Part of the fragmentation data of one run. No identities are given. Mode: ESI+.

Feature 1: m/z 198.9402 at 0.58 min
84.960	22
88.887	21
98.006	22
100.076	100
139.076	28
192.897	22

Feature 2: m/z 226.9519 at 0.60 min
80.948	6
83.086	3
90.977	5
98.919	5
100.112	100
121.065	2
121.101	3
126.055	3
166.915	13
209.166	30

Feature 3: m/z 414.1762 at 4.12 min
99.044	26
104.107	47
184.074	48
215.108	26
269.118	32
287.127	40
315.122	65
333.096	29
333.134	71
343.118	31
351.143	37
361.128	84
361.166	34
379.100	32
379.139	100
379.178	28
397.151	61
414.180	87

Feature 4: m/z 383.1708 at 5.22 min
119.086	42
155.011	58
173.096	49
187.112	46
199.112	44
211.133	100
241.123	47
259.133	41
273.148	50
287.128	41
301.143	77
305.138	49
319.154	59
329.138	44
347.149	72
365.161	66
366.161	51
383.166	80

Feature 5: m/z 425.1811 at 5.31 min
109.065	49
171.117	49
189.091	49
241.122	50
255.138	49
269.118	51
297.149	51
301.144	70
315.123	48
315.159	61
329.139	55
343.154	91
347.151	52
361.167	65
390.159	59
407.173	68
408.171	49
425.179	100

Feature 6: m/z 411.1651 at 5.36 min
107.086	55
109.065	58
123.081	53
203.106	55
227.108	59
241.123	83
255.138	65
269.117	58
273.110	60
287.129	61
301.144	63
329.139	80
347.150	100
365.161	57
375.141	86
376.143	61
393.151	97
394.149	62

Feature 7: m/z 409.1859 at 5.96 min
89.060	55
109.065	36
133.101	35
243.103	34
243.138	34
253.122	34
267.139	33
285.113	35
285.149	41
299.164	45
313.143	36
327.159	49
331.155	44
345.134	35
345.171	56
373.166	60
391.177	66
409.191	100

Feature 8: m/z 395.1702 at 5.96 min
107.085	23
225.128	23
229.122	33
243.138	32
257.118	23
271.133	43
285.148	32
289.144	23
299.128	30
303.160	25
313.143	30
317.139	29
331.154	44
345.134	27
349.165	23
359.149	35
377.160	38
395.165	100

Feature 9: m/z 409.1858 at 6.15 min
99.044	100
107.086	31
119.086	29
133.101	32
135.081	36
161.096	34
179.107	38
257.118	29
285.149	35
299.128	30
299.164	31
313.144	43
331.155	39
345.170	47
359.148	31
373.166	43
391.175	50
409.191	84

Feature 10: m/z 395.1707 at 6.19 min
109.065	23
145.102	22
171.117	22
201.091	22
243.139	26
257.118	22
257.154	22
271.133	33
285.149	28
289.143	23
299.128	29
299.164	24
313.143	23
317.138	35
331.154	35
359.148	28
377.161	47
395.166	100

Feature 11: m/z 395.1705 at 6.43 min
107.086	30
119.085	27
225.128	26
229.123	34
243.138	36
257.117	27
271.133	36
285.149	33
289.143	27
299.127	33
313.143	27
317.138	30
331.155	35
349.164	31
359.148	27
359.186	27
377.156	53
395.165	100

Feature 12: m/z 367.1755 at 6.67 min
95.086	32
119.086	38
197.133	35
201.092	31
229.122	41
243.139	70
257.118	32
257.154	44
261.149	33
271.133	53
285.148	42
289.143	57
303.159	53
317.138	36
321.170	33
331.154	46
349.165	64
367.173	100

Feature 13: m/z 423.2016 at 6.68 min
107.086	77
109.065	80
119.086	100
135.081	66
147.081	69
171.117	73
177.092	66
239.143	70
243.138	68
267.139	73
299.128	74
299.164	79
313.143	93
327.159	90
341.175	67
345.170	94
359.186	72
405.192	91

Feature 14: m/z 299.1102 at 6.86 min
81.070	24
105.070	24
107.086	26
109.065	29
119.086	30
133.101	38
141.055	29
147.117	31
157.101	30
161.096	30
175.112	33
193.123	24
203.107	38
207.101	26
221.117	32
249.112	24
281.140	23
299.108	100

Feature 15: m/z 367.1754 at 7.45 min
93.070	42
107.086	43
119.086	51
133.101	40
145.101	43
157.102	42
171.117	45
173.096	51
175.112	43
187.112	60
229.123	62
243.139	57
257.117	50
271.133	43
289.144	57
317.139	42
350.168	41
367.173	100

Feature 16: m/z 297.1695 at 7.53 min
83.049	49
119.086	58
133.101	77
137.096	45
153.091	54
159.117	58
161.133	88
165.091	61
173.133	80
175.148	58
201.127	80
219.138	83
229.123	52
233.154	54
247.133	63
267.159	61
279.159	88
297.168	100

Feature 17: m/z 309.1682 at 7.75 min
95.086	7
107.085	8
119.086	7
133.101	6
171.117	8
175.112	7
189.127	8
203.107	7
217.123	9
231.139	11
245.154	7
249.149	6
259.132	8
277.143	8
291.158	11
291.194	8
292.158	9
309.167	100

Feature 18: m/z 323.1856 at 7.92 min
119.086	35
133.101	35
145.101	46
157.101	40
159.117	38
171.117	33
185.133	53
199.148	37
227.143	45
231.102	42
245.117	36
245.155	38
255.138	37
273.149	40
287.164	36
291.159	40
305.175	48
323.183	100

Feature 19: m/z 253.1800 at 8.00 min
95.086	15
107.086	14
119.086	21
123.080	14
133.101	22
147.117	18
151.075	14
175.112	22
177.128	28
179.143	15
193.123	14
193.159	27
203.107	19
207.138	16
211.052	18
221.154	100
235.133	17
253.178	81

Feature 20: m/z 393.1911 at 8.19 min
95.086	28
99.044	35
107.085	27
119.086	28
135.081	23
145.102	23
159.118	28
161.096	22
199.112	22
255.139	27
269.155	26
283.133	23
283.169	22
315.159	35
343.154	23
361.164	31
375.179	31
393.188	100

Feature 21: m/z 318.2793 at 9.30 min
100.112	6
113.060	100
219.175	19
300.268	2
318.279	17

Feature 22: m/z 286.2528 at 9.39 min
112.076	1
115.054	1
135.044	3
143.049	1
171.044	1
173.060	1
201.055	18
286.253	100

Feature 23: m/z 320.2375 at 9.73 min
101.023	6
102.027	2
111.008	3
119.034	5
129.018	100
130.022	50
139.003	4
140.006	3
143.034	26
144.037	17
157.013	4
158.017	3
185.081	29
186.084	42
218.110	3
320.237	30

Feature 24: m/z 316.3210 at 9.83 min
85.101	2
88.076	15
106.086	30
298.310	1
316.323	100

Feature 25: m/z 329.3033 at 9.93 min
111.008	2
129.018	34
139.003	10
157.013	14
185.081	7
217.035	1
329.303	100

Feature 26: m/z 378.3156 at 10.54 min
111.008	3
129.018	100
139.003	5
157.013	7
185.081	79
259.154	15
378.316	15

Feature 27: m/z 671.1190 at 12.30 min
98.999	2
599.169	4
633.145	19
635.142	100
671.119	61

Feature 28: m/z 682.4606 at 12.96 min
117.091	3
327.079	3
367.110	8
383.141	6
423.172	13
439.202	6
479.234	32
495.267	3
497.247	15
535.297	40
553.308	15
591.361	73
608.541	8
609.370	13
647.423	100
665.431	9

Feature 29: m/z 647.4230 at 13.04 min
117.001	1
147.117	1
152.993	1
267.174	1
289.100	2
291.080	1
367.110	12
379.302	4
423.172	13
467.413	1
479.235	8
527.397	1
535.300	2
647.426	100

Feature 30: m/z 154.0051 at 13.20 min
84.960	76
89.002	19
89.951	14
90.001	60
90.020	12
98.007	5
99.006	17
99.987	9
101.011	40
102.971	12
112.967	100
112.978	19
113.964	19
119.958	9
130.978	37
130.989	19
137.968	11
141.959	12

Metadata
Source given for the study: Coral reef
Preparation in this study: Solid-phase extraction of dissolved organic matter from seawater incubations; LC-MS/MS on Q Exactive; feature-based molecular networking with MZmine2.
Setting: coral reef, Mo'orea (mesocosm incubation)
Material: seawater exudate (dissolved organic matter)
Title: IIN - Coral Reef Metabolites Moorea
